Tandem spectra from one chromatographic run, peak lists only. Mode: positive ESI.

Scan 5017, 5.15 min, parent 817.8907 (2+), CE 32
mass/charge	rel. int. [%]
814.403	22.3
814.168	45.3
813.862	57.2
813.639	58.2
813.374	30.0
813.107	27.5
809.636	16.2
809.376	22.8
765.092	16.0
310.140	17.1
231.098	22.5
226.120	17.8
213.159	34.4
213.087	15.7
203.103	15.1
195.085	22.8
185.165	100.0
147.077	23.3
140.071	17.3
136.076	27.2
130.050	25.4
129.102	34.3

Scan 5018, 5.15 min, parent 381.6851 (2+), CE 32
mass/charge	rel. int. [%]
253.117	24.6
227.799	16.9
217.080	83.1
201.122	85.3
189.087	88.8
171.078	29.2
166.087	53.9
130.086	22.5
129.102	54.6
120.081	33.3
110.071	57.4
86.096	100.0
84.081	35.6
84.044	35.8
72.081	45.9
70.065	39.6
60.044	24.4
58.562	17.4

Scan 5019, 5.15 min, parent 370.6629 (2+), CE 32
mass/charge	rel. int. [%]
355.172	26.0
337.063	16.9
156.077	19.8
130.066	28.9
129.103	48.2
110.072	100.0
88.040	24.1
86.097	96.4
84.081	45.4
84.045	56.3
74.060	24.9
72.081	35.6
70.066	30.2

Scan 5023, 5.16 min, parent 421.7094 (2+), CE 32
mass/charge	rel. int. [%]
442.280	21.4
421.716	15.3
400.238	12.6
399.737	58.2
399.235	100.0
235.118	10.8
213.124	53.6
181.097	10.7
145.098	10.6
141.066	10.2
136.076	11.1
129.102	40.7
128.071	15.8
120.081	10.4
116.070	27.1
113.071	9.9
110.072	26.9
88.039	11.9
86.097	29.1
84.081	19.5
84.044	22.3
70.065	57.9

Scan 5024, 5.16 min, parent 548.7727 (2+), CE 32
mass/charge	rel. int. [%]
715.357	12.9
602.284	10.8
241.080	10.2
225.097	12.4
201.124	42.3
195.085	13.2
186.123	17.5
185.166	27.8
156.076	9.1
147.076	25.6
140.071	10.2
138.055	14.4
136.076	31.7
130.050	28.7
129.103	39.7
110.072	100.0
102.055	21.2
101.071	26.2
88.040	9.9
86.097	88.3
84.081	39.0
84.045	72.9

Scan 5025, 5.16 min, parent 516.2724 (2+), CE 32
mass/charge	rel. int. [%]
507.767	44.4
507.267	100.0
471.171	19.9
431.261	24.6
332.193	45.9
261.156	26.3
259.092	17.6
241.082	16.9
226.119	21.4
213.086	16.1
212.103	17.6
185.092	18.2
184.108	18.4
147.113	24.1
140.071	31.0
130.086	15.2
129.102	61.2
102.055	39.9
86.097	23.2
84.081	27.3
84.044	36.7
72.081	17.2

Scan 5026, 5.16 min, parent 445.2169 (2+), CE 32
mass/charge	rel. int. [%]
489.269	18.5
472.246	12.9
471.254	13.3
445.216	33.6
380.693	31.9
361.209	16.2
355.162	16.1
240.132	22.0
239.151	17.6
226.118	22.1
173.056	15.1
145.061	14.8
130.050	20.1
129.102	83.2
118.086	15.9
110.072	20.6
101.071	15.8
86.096	22.8
84.081	25.7
84.044	39.8
72.081	100.0
70.029	26.3

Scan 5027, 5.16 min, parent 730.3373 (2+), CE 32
mass/charge	rel. int. [%]
936.511	27.5
903.090	21.6
902.799	23.8
860.433	21.6
860.096	17.7
726.135	15.2
721.838	18.8
677.339	22.9
657.302	31.2
284.162	19.3
260.158	16.3
213.094	15.2
189.087	25.5
185.166	35.1
173.128	17.8
161.093	22.3
156.076	28.2
147.077	39.7
130.050	28.0
129.102	42.8
110.071	100.0
101.071	17.7

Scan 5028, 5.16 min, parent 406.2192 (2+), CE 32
mass/charge	rel. int. [%]
584.323	4.8
583.321	20.3
437.215	4.5
406.219	10.5
348.705	4.8
284.172	11.0
266.161	7.8
251.151	4.4
229.118	10.4
202.127	7.0
201.123	100.0
183.113	7.1
156.103	7.4
156.077	8.7
147.113	4.7
141.102	8.0
129.102	5.3
110.071	48.8
88.039	6.5
86.096	38.1
84.081	4.6

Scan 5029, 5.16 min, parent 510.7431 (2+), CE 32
mass/charge	rel. int. [%]
714.370	19.6
645.349	35.4
510.745	100.0
505.594	14.1
501.744	9.6
499.916	16.8
499.587	25.5
493.918	6.9
462.216	19.6
460.275	9.7
453.209	9.0
439.215	11.1
396.668	8.0
132.077	10.4
129.102	16.2
110.072	17.5
101.071	7.9
88.040	12.5
87.055	14.6
86.097	7.1
84.081	15.4
84.044	20.2

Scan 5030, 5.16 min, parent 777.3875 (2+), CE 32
mass/charge	rel. int. [%]
1222.572	2.1
956.445	3.1
938.483	2.1
869.450	3.3
841.452	2.2
777.389	100.0
768.871	4.9
756.365	2.5
740.364	2.3
739.872	5.0
675.826	2.6
643.281	9.7
626.253	2.3
611.795	3.5
315.165	2.4
254.126	3.3
240.141	2.2
239.156	2.3
225.098	2.5
204.134	3.0
129.102	8.4
110.071	17.5

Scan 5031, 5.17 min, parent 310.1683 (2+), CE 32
mass/charge	rel. int. [%]
539.995	18.7
260.198	48.1
203.104	48.1
182.285	20.3
136.076	23.6
132.103	23.4
130.050	29.2
129.102	46.6
107.329	19.7
86.097	36.4
84.081	100.0
84.044	58.6
74.060	87.4
64.945	17.9
63.821	16.3

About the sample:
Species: Homo sapiens
Mass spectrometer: Thermo Q Exactive HF-X Orbitrap
Birth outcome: Live birth
Clinical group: low semen quality
Material: seminal plasma
This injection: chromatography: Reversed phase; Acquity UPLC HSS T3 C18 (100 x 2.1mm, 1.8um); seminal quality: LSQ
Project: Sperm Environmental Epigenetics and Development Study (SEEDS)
